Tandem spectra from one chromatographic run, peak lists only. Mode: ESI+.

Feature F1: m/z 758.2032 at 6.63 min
184.0732 100%
185.0762 8%

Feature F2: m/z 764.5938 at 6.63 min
764.5922 100%
579.5325 17%
184.0727 11%
186.0769 6%
185.0756 6%
187.0804 1%

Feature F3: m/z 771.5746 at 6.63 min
184.0727 100%
760.5815 85%
185.0759 15%
723.4899 11%
599.4990 7%
761.5856 7%

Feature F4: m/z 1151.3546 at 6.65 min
782.5627 100%
760.5823 82%
1151.3599 39%
783.5651 8%
723.4924 7%
761.5863 7%
184.0713 6%

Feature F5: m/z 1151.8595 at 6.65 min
782.5636 100%
760.5809 88%
1151.8527 71%
783.5668 58%
761.5841 58%
184.0731 9%
723.4924 7%
724.4935 4%

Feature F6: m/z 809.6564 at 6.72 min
184.0730 100%
750.5103 80%
626.5175 53%
604.5352 13%
786.5980 10%
625.5137 9%
749.5054 8%
146.9812 7%

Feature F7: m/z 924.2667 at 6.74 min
924.2697 100%
355.0705 24%
371.1026 20%
429.0860 20%
445.1196 13%
889.2249 8%
341.0180 7%
281.0513 6%
834.6000 5%
889.2032 4%
842.6029 4%
873.1946 3%
503.1145 3%
836.6147 3%

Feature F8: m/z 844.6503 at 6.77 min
786.5969 100%
844.6382 34%
184.0729 12%

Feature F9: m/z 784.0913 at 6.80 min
184.0725 100%
185.0770 4%

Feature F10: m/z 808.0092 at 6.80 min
787.6030 100%
786.5980 80%
788.6067 44%
184.0726 43%
749.5099 13%
625.5139 10%

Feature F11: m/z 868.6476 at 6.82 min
810.5992 100%
868.6443 21%
184.0726 10%

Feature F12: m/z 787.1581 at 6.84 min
184.0726 100%
185.0755 9%
125.0000 7%

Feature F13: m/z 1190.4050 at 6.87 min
808.5781 100%
786.5949 81%
749.5069 7%
787.6030 6%
184.0727 5%
809.5830 4%

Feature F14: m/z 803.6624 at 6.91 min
803.6565 100%
745.5911 56%
184.0730 23%
744.5876 5%
413.2659 3%

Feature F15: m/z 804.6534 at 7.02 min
746.6049 100%
804.6509 25%
184.0730 13%

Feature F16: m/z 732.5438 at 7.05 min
591.5328 100%
184.0730 30%

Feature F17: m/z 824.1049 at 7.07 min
184.0735 100%
185.0763 12%
824.0940 8%
813.6132 7%
812.6107 6%

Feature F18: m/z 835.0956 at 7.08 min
775.5223 100%
651.5299 99%
776.5215 52%
652.5346 37%
184.0735 33%
629.5486 18%
835.0956 10%
630.5511 9%
146.9799 7%
762.5988 7%
629.5222 4%

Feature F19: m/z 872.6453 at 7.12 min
872.6488 100%
814.6184 19%
785.6506 13%
184.0728 12%
771.5945 1%
771.6171 1%
813.6126 1%
602.3643 1%

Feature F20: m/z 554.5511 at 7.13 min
536.5298 100%
265.2707 33%
264.2686 21%
266.2740 17%
518.5200 10%
283.2816 5%

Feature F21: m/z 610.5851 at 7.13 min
610.5849 100%
59.0629 15%
575.4944 10%
593.4982 3%
338.2782 2%
534.5250 2%
312.2629 2%
339.2809 1%
337.2745 1%
264.2679 1%
311.2608 1%
552.5412 1%
313.2650 1%
593.5201 1%

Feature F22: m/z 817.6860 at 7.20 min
759.5991 100%
184.0732 80%
758.5980 38%
634.6098 15%
761.5804 11%
465.3446 10%
810.5933 8%
628.6051 7%
799.6722 7%
788.0932 7%
185.0748 6%
186.0777 5%
610.5927 5%
788.6021 5%

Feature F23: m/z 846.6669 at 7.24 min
788.6132 100%
184.0733 16%

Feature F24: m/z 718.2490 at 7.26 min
184.0723 100%
577.5253 54%
577.5771 37%
603.5218 22%
100.1126 19%
559.5561 12%
102.1321 7%
101.1102 5%

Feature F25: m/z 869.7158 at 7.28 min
811.6636 100%
869.7119 17%
184.0728 15%

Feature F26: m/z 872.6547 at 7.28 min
872.6548 100%
814.6284 45%
439.2677 20%
184.0724 9%
785.6470 8%
557.3827 5%
417.3716 5%
403.2459 5%
421.2561 4%
789.6154 3%
385.2359 3%
357.2422 2%
347.2563 2%
855.6089 2%

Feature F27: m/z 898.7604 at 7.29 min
811.6651 100%
184.0725 27%
815.6295 11%
797.6216 4%

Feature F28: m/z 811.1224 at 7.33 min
184.0729 100%
811.1132 11%
627.5312 8%
751.5629 6%
788.6185 6%
807.6272 5%
793.6445 5%
751.5240 4%
628.5299 4%

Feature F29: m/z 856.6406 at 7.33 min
856.6392 100%
798.6312 57%
184.0730 11%

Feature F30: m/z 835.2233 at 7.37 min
835.2172 100%
833.6454 28%
371.1040 18%
372.1065 13%
184.0728 12%
776.5858 11%
356.0684 11%
651.5857 11%
355.0703 9%
775.5793 9%
652.5833 7%
445.1172 6%
341.0139 6%
821.6400 6%

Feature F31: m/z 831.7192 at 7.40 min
184.0733 100%
773.6511 92%

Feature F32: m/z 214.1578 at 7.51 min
197.1279 100%
127.0880 73%
155.0812 43%
113.0369 37%
85.0423 34%
131.0884 14%
197.1511 9%
172.9880 9%
84.0808 8%
113.9547 7%
172.0699 6%
171.1104 6%
101.1194 4%
172.1412 4%

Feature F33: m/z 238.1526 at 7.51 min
238.1557 100%
196.1485 35%
84.0825 28%
155.0837 18%
196.1058 14%
154.0936 13%
221.1566 12%
155.1149 11%
137.0472 11%
95.0248 11%
147.0819 5%
196.1259 4%
193.1624 4%
113.0320 4%

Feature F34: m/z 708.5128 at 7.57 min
708.5087 100%
663.4500 78%
607.3881 40%
551.3253 24%
495.2626 18%

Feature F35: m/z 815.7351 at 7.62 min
184.0730 100%
185.0761 49%
186.0777 20%
797.6777 14%
813.0840 7%

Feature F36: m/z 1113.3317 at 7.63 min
1113.3292 100%
820.1517 11%
59.0629 3%

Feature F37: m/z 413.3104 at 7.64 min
413.3095 100%
404.3094 25%
301.1371 24%
162.9477 16%
264.2706 7%
136.9326 4%
118.9202 3%
184.0767 3%
88.1183 2%
86.0950 2%
378.2974 1%

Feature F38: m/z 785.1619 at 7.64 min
184.0745 100%
186.0769 7%

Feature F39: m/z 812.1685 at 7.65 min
809.6445 100%
810.6519 86%
787.6611 72%
184.0734 66%
788.6710 65%
812.1639 53%
750.5722 24%
777.5975 18%
751.5734 15%
776.5824 14%
626.5867 13%
627.5869 12%
752.5757 11%
653.6069 10%

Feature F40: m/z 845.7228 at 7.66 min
787.6674 100%
845.7182 19%
184.0731 16%

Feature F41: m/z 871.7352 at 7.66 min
813.6821 100%
871.7361 17%
184.0735 15%

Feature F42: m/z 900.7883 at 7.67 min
813.6833 100%
900.7758 17%
184.0732 16%

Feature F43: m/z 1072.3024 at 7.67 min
1072.3055 100%
371.1001 13%
355.0686 11%
1037.2631 11%
445.1158 10%
503.1030 8%
429.0882 7%
519.1239 3%
281.0484 3%
577.1126 3%
341.0147 2%
1021.2247 2%
415.0304 2%
835.6683 1%

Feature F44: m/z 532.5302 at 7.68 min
532.5306 100%
515.4133 60%
151.0968 39%
329.2145 20%
143.0164 16%
89.0613 6%
333.3002 6%
133.0853 4%
319.2841 3%
515.3566 3%

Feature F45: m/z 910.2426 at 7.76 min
910.2336 100%
851.6689 14%
371.1019 10%
355.0704 9%
373.0993 6%
447.1193 6%
852.6703 6%
357.0683 5%
445.1196 5%
372.1026 5%
356.0716 4%
446.1189 4%
429.0898 4%
431.0867 4%

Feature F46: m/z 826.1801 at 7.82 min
184.0726 100%
826.1698 73%
813.6844 56%
814.6865 54%
815.6901 48%
808.6591 28%
816.7069 27%
816.6788 18%
779.6088 14%
778.6100 13%
776.5807 12%
628.6037 11%
646.6136 11%
654.6016 7%

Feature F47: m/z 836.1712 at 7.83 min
776.5920 100%
652.5988 82%
777.5978 44%
836.1679 29%
653.6021 19%

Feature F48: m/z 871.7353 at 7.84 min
813.6817 100%
871.7398 40%
184.0730 14%
811.6669 4%

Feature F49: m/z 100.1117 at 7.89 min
55.0575 100%
100.1143 84%
83.0868 84%
53.0435 6%

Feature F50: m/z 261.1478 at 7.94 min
98.9743 100%
159.0333 65%
160.0376 64%
140.0034 63%
141.0061 34%
244.1162 32%
160.0000 30%
201.0557 26%
201.0765 22%
158.9950 18%
99.9829 12%
201.0275 7%
226.1853 6%

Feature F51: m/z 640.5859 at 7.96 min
640.5817 100%
605.5402 74%
340.2936 45%
341.2960 31%
339.2890 21%
623.5473 11%

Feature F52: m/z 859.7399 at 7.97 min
801.6823 100%
184.0734 20%
764.5915 5%

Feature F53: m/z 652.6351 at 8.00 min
652.6270 100%
617.5545 12%
407.3182 10%
355.2832 10%
575.5012 9%
379.2840 9%
59.0635 9%
355.3222 7%
643.5234 6%
547.4559 5%
634.6074 5%
643.5482 5%
635.6368 5%
616.6074 4%

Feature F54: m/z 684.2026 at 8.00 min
684.2002 100%
429.0879 37%
341.0177 23%
355.0696 16%
221.0835 7%
281.0504 5%
207.0322 4%
400.9814 3%
266.9989 3%
147.0649 2%
295.1039 2%
489.0532 2%

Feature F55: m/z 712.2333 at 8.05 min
643.5457 100%
671.2370 99%
695.5774 56%
369.3576 49%
339.2858 47%
677.5840 33%
439.3531 18%
397.2981 17%
439.3383 15%

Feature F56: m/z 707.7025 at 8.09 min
707.6951 100%
88.1135 21%
602.5775 14%
59.0637 6%
620.5820 4%
608.6011 3%
184.0784 3%
590.5824 2%
280.2685 2%
590.6069 2%
262.2647 1%
262.2435 1%
59.0717 1%

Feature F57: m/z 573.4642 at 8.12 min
573.4630 100%
59.0631 22%
356.2952 6%
183.1760 1%

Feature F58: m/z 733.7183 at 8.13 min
733.7290 100%
184.0721 81%
733.7076 67%
548.3293 35%
592.5695 33%
616.6059 21%
616.5779 17%
547.3134 16%
88.1124 15%
628.6026 14%
634.6326 13%
616.1707 13%
548.3533 12%
185.0778 9%

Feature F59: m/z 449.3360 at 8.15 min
449.3376 100%
59.0631 65%
419.3436 14%
410.3364 12%
350.3316 3%

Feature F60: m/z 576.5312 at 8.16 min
576.5256 100%
559.3860 20%
559.4814 16%
161.1292 6%
541.4788 6%
409.3434 5%
59.0639 4%
199.1489 3%
121.1009 3%
145.1002 3%
558.5749 3%
109.0986 3%
135.1147 2%
447.2581 1%

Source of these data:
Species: Homo sapiens
Sample: material: plasma; method: reversed-phase LC-MS, positive mode, QTOF; clinical group: healthy control; treatment: rest
Project: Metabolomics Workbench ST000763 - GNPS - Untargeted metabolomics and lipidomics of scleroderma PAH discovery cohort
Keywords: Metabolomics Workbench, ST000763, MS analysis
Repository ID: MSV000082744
